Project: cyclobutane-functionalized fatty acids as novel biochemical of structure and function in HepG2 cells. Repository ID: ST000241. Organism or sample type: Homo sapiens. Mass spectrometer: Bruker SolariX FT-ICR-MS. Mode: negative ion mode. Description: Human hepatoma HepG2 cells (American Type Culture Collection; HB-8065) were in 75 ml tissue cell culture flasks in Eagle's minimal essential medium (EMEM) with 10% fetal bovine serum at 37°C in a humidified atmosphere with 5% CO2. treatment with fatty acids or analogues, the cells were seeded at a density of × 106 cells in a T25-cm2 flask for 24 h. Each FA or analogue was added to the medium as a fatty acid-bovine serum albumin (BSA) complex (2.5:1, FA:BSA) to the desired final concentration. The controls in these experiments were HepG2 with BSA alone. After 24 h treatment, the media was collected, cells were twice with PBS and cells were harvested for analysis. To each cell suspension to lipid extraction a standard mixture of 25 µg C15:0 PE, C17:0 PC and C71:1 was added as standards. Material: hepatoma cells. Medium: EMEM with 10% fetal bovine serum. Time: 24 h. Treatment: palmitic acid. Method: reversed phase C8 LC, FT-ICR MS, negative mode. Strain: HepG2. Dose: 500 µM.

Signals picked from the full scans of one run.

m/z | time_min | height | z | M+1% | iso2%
564.336 | 24.79 | 7.5e4 | - | - | -
804.577 | 24.81 | 1.1e5 | - | - | -
249.182 | 24.84 | 1.3e5 | - | - | -
746.481 | 24.85 | 1.4e5 | - | - | -
862.553 | 24.89 | 1.3e5 | - | - | -
287.530 | 24.89 | 8.2e4 | - | - | -
685.468 | 24.91 | 8.8e4 | - | - | -
981.100 | 24.94 | 1.0e5 | - | - | -
849.528 | 24.95 | 1.3e5 | - | - | -
788.479 | 24.95 | 1.3e5 | - | - | -
786.501 | 24.95 | 9.9e4 | - | - | -
803.544 | 24.98 | 1.0e5 | - | - | -
671.068 | 25.07 | 1.2e5 | - | - | -
671.453 | 25.09 | 1.3e5 | - | - | -
775.515 | 25.12 | 1.0e5 | - | - | -
956.529 | 25.12 | 9.9e4 | - | - | -
296.537 | 25.13 | 1.3e5 | - | - | -
177.524 | 25.13 | 1.0e5 | - | - | -
1699.014 | 25.15 | 1.3e5 | - | - | -
1654.020 | 25.15 | 1.1e5 | - | - | -
291.261 | 25.18 | 7.1e4 | - | - | -
848.522 | 25.19 | 9.3e4 | - | - | -
270.187 | 25.22 | 1.2e5 | - | - | -
885.526 | 25.25 | 8.0e4 | - | - | -
734.354 | 25.27 | 1.0e5 | - | - | -
857.588 | 25.27 | 9.3e4 | - | - | -
774.511 | 25.28 | 1.3e5 | - | - | -
806.475 | 25.30 | 1.4e5 | - | - | -
866.551 | 25.30 | 1.2e5 | - | - | -
369.751 | 25.30 | 9.4e4 | - | - | -
738.415 | 25.30 | 9.3e4 | - | - | -
760.465 | 25.30 | 8.0e4 | - | - | -
739.430 | 25.31 | 8.0e4 | - | - | -
738.393 | 25.31 | 7.3e4 | - | - | -
738.562 | 25.33 | 1.3e5 | - | - | -
147.910 | 25.33 | 7.1e4 | - | - | -
832.490 | 25.34 | 1.4e5 | - | - | -
739.451 | 25.34 | 1.2e5 | - | - | -
246.848 | 25.36 | 1.3e5 | - | - | -
585.464 | 25.37 | 1.1e5 | - | - | -
746.496 | 25.39 | 1.4e5 | - | - | -
382.257 | 25.39 | 1.3e5 | 2 | 54 | -
639.499 | 25.42 | 1.0e5 | - | - | -
152.913 | 25.42 | 8.7e4 | - | - | -
934.622 | 25.45 | 1.0e5 | - | - | -
581.516 | 25.46 | 7.8e4 | - | - | -
203.836 | 25.46 | 7.0e4 | - | - | -
1657.049 | 25.48 | 1.1e5 | - | - | -
778.528 | 25.49 | 1.3e5 | - | - | -
772.511 | 25.49 | 7.2e4 | - | - | -
756.463 | 25.52 | 1.3e5 | - | - | -
1449.947 | 25.54 | 1.1e5 | - | - | -
344.253 | 25.57 | 1.3e5 | - | - | -
344.243 | 25.58 | 8.5e4 | - | - | -
1449.008 | 25.60 | 1.3e5 | - | - | -
749.517 | 25.60 | 1.2e5 | - | - | -
596.516 | 25.60 | 1.0e5 | - | - | -
981.099 | 25.61 | 1.4e5 | - | - | -
804.537 | 25.61 | 1.2e5 | - | - | -
262.187 | 25.61 | 9.6e4 | - | - | -
278.860 | 25.63 | 5.2e4 | - | - | -
357.763 | 25.64 | 1.2e5 | - | - | -
142.909 | 25.66 | 1.2e5 | - | - | -
1503.982 | 25.67 | 1.1e5 | - | - | -
748.495 | 25.67 | 9.6e4 | - | - | -
788.531 | 25.69 | 1.2e5 | - | - | -
1523.018 | 25.70 | 1.4e5 | - | - | -
1458.984 | 25.70 | 1.2e5 | - | - | -
804.577 | 25.70 | 1.1e5 | - | - | -
268.203 | 25.70 | 6.7e4 | - | - | -
1026.222 | 25.72 | 1.3e5 | - | - | -
370.772 | 25.75 | 7.8e4 | - | - | -
148.112 | 25.78 | 7.7e4 | - | - | -
275.532 | 25.81 | 9.4e4 | - | - | -
740.552 | 25.82 | 1.1e5 | - | - | -
750.558 | 25.82 | 9.7e4 | - | - | -
859.668 | 25.82 | 8.2e4 | - | - | -
826.519 | 25.84 | 1.4e5 | - | - | -
747.523 | 25.84 | 1.3e5 | - | - | -
762.514 | 25.84 | 1.2e5 | - | - | -
754.513 | 25.84 | 1.2e5 | - | - | -
247.520 | 25.84 | 7.1e4 | - | - | -
826.561 | 25.85 | 1.3e5 | - | - | -
270.859 | 25.85 | 9.6e4 | - | - | -
1140.683 | 25.88 | 9.2e4 | - | - | -
373.792 | 25.88 | 5.1e4 | - | - | -
812.545 | 25.90 | 1.3e5 | - | - | -
887.541 | 25.90 | 1.2e5 | - | - | -
215.829 | 25.90 | 5.6e4 | - | - | -
779.522 | 25.91 | 1.2e5 | - | - | -
790.491 | 25.91 | 1.2e5 | - | - | -
748.570 | 25.91 | 1.1e5 | - | - | -
647.439 | 25.91 | 9.2e4 | - | - | -
699.483 | 25.93 | 9.5e4 | - | - | -
268.203 | 25.95 | 6.1e4 | - | - | -
840.544 | 25.97 | 1.4e5 | - | - | -
835.510 | 25.97 | 1.2e5 | - | - | -
804.538 | 25.97 | 1.2e5 | - | - | -
748.535 | 25.98 | 1.2e5 | - | - | -
865.558 | 26.00 | 1.3e5 | - | - | -
